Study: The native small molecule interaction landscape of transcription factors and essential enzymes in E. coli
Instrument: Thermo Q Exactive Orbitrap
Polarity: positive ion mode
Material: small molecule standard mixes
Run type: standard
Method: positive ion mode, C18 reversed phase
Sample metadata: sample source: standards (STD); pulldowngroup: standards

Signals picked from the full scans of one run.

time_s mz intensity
204 233.081 4.3e4
204 267.036 4.2e4
204 229.017 4.2e4
204 523.033 4.1e4
204 198.149 3.8e4
204 255.108 3.7e4
204 378.961 3.5e4
204 343.006 3.2e4
204 300.066 3.2e4
204 481.818 2.9e4
204 287.233 2.8e4
204 186.928 2.5e4
204 281.186 2.5e4
204 206.995 2.2e4
204 289.068 2.0e4
205 296.222 1.5e5
205 189.095 4.2e4
205 273.196 3.6e4
205 358.907 3.5e4
205 172.112 3.1e4
205 385.975 2.4e4
205 175.076 2.2e4
205 190.123 2.2e4
205 356.234 2.1e4
206 462.243 2.2e5
206 284.962 1.3e5
206 286.959 1.1e5
206 321.079 1.0e5
206 321.181 8.7e4
206 171.081 8.2e4
206 343.202 7.1e4
206 397.198 7.0e4
206 284.186 5.9e4
206 200.165 5.8e4
206 288.196 5.1e4
206 216.102 3.7e4
206 210.186 2.9e4
206 183.138 2.2e4
207 221.048 2.0e5
207 317.186 1.3e5
207 316.181 8.9e4
207 605.319 8.3e4
207 235.063 5.0e4
207 250.144 4.2e4
207 468.217 4.1e4
207 303.084 3.6e4
207 209.097 3.1e4
207 371.212 2.8e4
207 319.202 2.6e4
207 164.107 2.0e4
208 347.197 1.6e5
208 373.198 1.1e5
208 278.166 7.6e4
208 285.146 6.6e4
208 362.244 4.7e4
208 379.169 3.2e4
208 309.228 2.6e4
208 208.134 1.9e4
208 273.077 1.8e4
209 250.087 2.1e5
209 395.200 1.1e5
209 399.195 9.6e4
209 316.166 6.9e4
209 337.158 6.3e4
209 587.240 4.3e4
209 345.301 4.1e4
209 521.269 3.0e4
209 321.254 2.8e4
209 245.118 2.4e4
209 391.116 1.9e4
210 287.055 1.7e5
210 369.167 1.6e5
210 333.079 1.2e5
211 261.025 2.3e5
211 203.059 2.3e5
211 221.097 2.2e5
211 279.035 2.0e5
211 215.037 1.8e5
211 313.159 1.7e5
211 247.027 1.6e5
211 264.066 1.4e5
211 343.121 1.2e5
211 231.052 1.2e5
211 217.075 1.1e5
211 231.081 1.1e5
211 261.042 1.1e5
211 235.112 1.0e5
211 249.092 9.6e4
211 255.071 9.2e4
211 274.051 9.1e4
211 185.049 8.6e4
211 232.051 7.0e4
211 346.952 5.9e4
211 221.070 5.8e4
211 219.032 5.8e4
211 223.092 5.7e4
211 263.063 5.3e4
211 250.050 5.3e4
211 201.006 4.9e4
211 281.064 4.7e4
